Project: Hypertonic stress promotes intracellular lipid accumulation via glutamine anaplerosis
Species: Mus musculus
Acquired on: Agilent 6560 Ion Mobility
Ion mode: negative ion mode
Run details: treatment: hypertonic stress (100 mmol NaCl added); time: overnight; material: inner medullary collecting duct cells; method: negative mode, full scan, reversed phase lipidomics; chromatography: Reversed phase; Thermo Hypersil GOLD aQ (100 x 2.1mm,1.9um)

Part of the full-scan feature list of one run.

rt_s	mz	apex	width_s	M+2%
1158	244.9857	1.4e4	6	-
1158	267.0050	1.1e4	7	-
1158	266.9878	1.1e4	7	-
1159	411.0132	1.6e4	406	-
1160	257.0028	1.5e4	453	-
1160	327.0021	1.5e4	183	-
1160	666.5095	8.1e3	49	-
1161	289.0068	1.6e4	143	-
1161	471.0169	1.5e4	443	-
1162	218.9879	1.2e4	25	-
1162	1045.0639	1.0e4	317	-
1162	215.1284	8.7e3	33	-
1163	260.9984	1.1e4	21	-
1163	221.0028	7.7e3	11	-
1164	1099.0729	9.4e3	383	-
1164	127.0399	9.0e3	34	-
1164	238.9950	8.9e3	24	-
1164	313.2377	7.8e3	27	-
1165	291.0061	2.4e4	402	-
1165	417.0131	1.7e4	445	-
1165	192.9908	1.6e4	295	-
1165	403.0119	1.6e4	259	-
1165	337.0065	1.5e4	10	-
1165	292.9986	1.4e4	141	-
1165	264.9915	1.3e4	20	-
1165	255.0071	1.2e4	12	-
1165	1153.0771	8.8e3	203	-
1165	205.0066	8.7e3	6	-
1166	697.0388	1.5e4	451	-
1166	985.0618	1.2e4	428	-
1166	266.9985	1.2e4	8	-
1167	341.0049	2.5e4	445	-
1167	301.0043	1.7e4	375	-
1167	345.0079	1.5e4	208	-
1167	575.0287	1.4e4	449	-
1167	187.0971	8.3e3	16	-
1168	441.0113	1.6e4	229	-
1168	439.0143	1.5e4	100	-
1168	230.9878	1.4e4	47	-
1168	369.1927	7.6e3	6	-
1169	661.0350	1.6e4	444	-
1169	407.0104	1.5e4	395	-
1170	365.0118	1.5e4	447	-
1170	475.0190	1.4e4	449	-
1171	357.0042	1.9e4	446	-
1171	551.0263	1.8e4	446	-
1172	1059.0662	9.8e3	394	-
1173	569.0263	1.7e4	446	-
1173	283.0049	1.4e4	14	-
1174	841.0503	1.4e4	451	-
1174	207.0047	9.5e3	10	-
1175	336.9996	1.6e4	20	-
1175	251.0019	1.2e4	101	-
1175	299.1495	7.9e3	33	-
1176	294.9990	1.2e4	15	-
1177	255.0024	1.1e4	10	-
1177	1167.0779	8.0e3	172	-
1178	305.0083	1.6e4	15	-
1178	555.0240	1.4e4	443	-
1178	270.9994	1.2e4	9	-
1178	271.0174	8.7e3	10	-
1179	535.0230	1.5e4	264	-
1179	337.0276	1.3e4	14	-
1180	231.0037	1.3e4	47	-
1181	197.0010	7.7e3	11	-
1182	447.0183	1.8e4	445	-
1182	304.9977	1.6e4	14	-
1182	305.0202	1.3e4	14	-
1184	299.0002	1.7e4	204	-
1184	549.0235	1.5e4	445	-
1184	264.9910	1.4e4	14	-
1184	999.0632	1.1e4	438	-
1184	1187.0810	7.6e3	34	-
1185	1095.0705	9.3e3	371	-
1186	244.9857	1.4e4	14	-
1186	245.0018	1.4e4	15	-
1186	232.9851	1.1e4	191	-
1186	1183.0804	7.8e3	186	-
1187	351.0070	2.2e4	443	-
1187	443.0158	1.5e4	388	-
1188	499.0199	1.6e4	440	-
1188	593.0305	1.5e4	449	-
1188	214.9957	1.0e4	219	-
1188	170.9876	9.4e3	51	-
1188	1177.0775	8.4e3	78	-
1189	487.0195	1.9e4	444	-
1189	349.0061	1.5e4	307	-
1189	695.0358	1.4e4	403	-
1191	155.0712	1.1e4	421	-
1192	215.1283	8.0e3	32	-
1193	254.9957	1.5e4	6	-
1193	489.2717	8.8e3	23	-
1194	261.0000	1.0e4	37	-
1195	273.0088	1.5e4	108	-
1196	307.0031	2.0e4	448	-
1196	383.0117	2.0e4	403	-
1197	271.0046	1.3e4	17	-
1198	337.0079	1.5e4	14	-
1198	517.0207	1.5e4	446	-
1198	279.0015	1.2e4	250	-
1198	182.9876	8.1e3	9	-
1198	1195.0791	7.6e3	114	-
1199	295.0020	1.3e4	28	-
1200	359.0027	1.8e4	432	-
1200	467.0166	1.6e4	209	-
1200	693.0376	1.6e4	435	-
1200	585.0282	1.4e4	445	-
1200	162.9827	1.3e4	288	-
1200	243.1236	8.4e3	15	-
1201	244.9960	1.5e4	40	-
1201	743.0419	1.4e4	448	-
1201	273.0155	1.3e4	13	-
1203	421.0131	1.7e4	440	-
1203	264.9954	1.5e4	32	-
1203	461.0186	1.4e4	449	-
1203	255.0053	1.2e4	6	-
1204	304.9970	1.6e4	22	-
1204	205.0061	7.8e3	15	-
1204	206.9883	7.7e3	13	-
1205	176.9982	1.3e4	293	-
1205	202.9947	8.4e3	95	-
1206	405.0147	2.2e4	444	-
1206	266.9879	1.3e4	41	-
1206	267.0057	1.1e4	41	-
1206	207.0050	8.4e3	22	-
1207	707.0395	1.5e4	446	-
1207	271.0027	1.3e4	24	-
1207	243.0041	1.1e4	9	-
1208	245.0015	1.4e4	12	-
1209	547.0249	1.8e4	445	-
1209	336.9992	1.5e4	8	-
1209	795.0457	1.3e4	358	-
1209	1017.0627	1.1e4	436	-
1211	1031.0637	1.1e4	410	-
1212	1163.0764	8.2e3	197	-
1213	369.0040	1.8e4	56	-
1213	313.0057	1.6e4	444	-
1213	369.0339	1.2e4	41	-
1213	305.0201	1.1e4	22	-
1214	273.0095	1.6e4	171	-
1215	994.9365	1.5e4	277	-
1215	485.0180	1.5e4	452	-
1215	255.0035	1.1e4	12	-
1215	257.1753	8.3e3	61	-
1216	319.0024	2.1e4	444	-
1216	233.0038	1.2e4	180	-
1218	224.9982	1.5e4	299	-
1218	1012.0585	7.7e3	48	-
1219	218.9881	1.3e4	171	-
1219	1191.0789	7.7e3	154	-
1220	242.9914	1.5e4	29	-
1220	230.9876	1.3e4	27	-
1221	127.0399	8.6e3	38	-
1222	321.0075	1.6e4	350	-
1222	709.0383	1.5e4	446	-
1222	283.0031	1.5e4	89	-
1222	270.9990	1.1e4	18	-
1223	629.0318	1.5e4	451	-
1223	303.0033	1.4e4	213	-
1223	1091.0693	9.6e3	380	-
1224	299.1496	8.1e3	34	-
1225	601.0299	1.6e4	446	-
1225	219.0035	1.1e4	171	-
1226	244.9985	1.5e4	6	-
1227	280.9996	2.0e4	289	-
1227	425.0132	1.3e4	163	-
1227	215.1284	8.0e3	32	-
1228	238.9948	8.9e3	46	-
1228	271.0171	8.6e3	12	-
1228	403.1973	8.1e3	16	-
1228	563.0257	1.5e4	445	-
1228	1013.0641	1.2e4	423	-
1229	433.0140	2.0e4	404	-
1229	162.9979	7.6e3	31	-
1230	297.0015	1.5e4	188	-
1231	337.0275	1.3e4	36	-
1231	245.0024	1.3e4	6	-
1231	1149.0760	8.4e3	277	-
1231	357.1900	8.3e3	63	-
1232	419.0139	1.6e4	276	-
1232	305.0060	1.4e4	33	-
1232	963.0617	1.1e4	438	-
1232	271.0052	1.1e4	7	-
1232	431.2276	7.7e3	20	-
1233	361.0085	1.5e4	234	-
1233	243.1231	8.4e3	14	-
1233	1199.0823	7.6e3	45	-
1234	295.0024	1.3e4	86	-
1235	221.0024	7.7e3	13	-
1236	274.9985	1.6e4	443	-
1236	336.9996	1.5e4	36	-
1236	263.0027	1.3e4	134	-
1236	939.0590	1.1e4	438	-
1237	234.9997	9.9e3	220	-
1238	483.0182	1.7e4	138	-
1238	511.0234	1.5e4	452	-
1240	255.0045	1.2e4	30	-
1241	437.0176	2.0e4	445	-
1241	337.0075	1.5e4	38	-
1241	170.9875	9.4e3	30	-
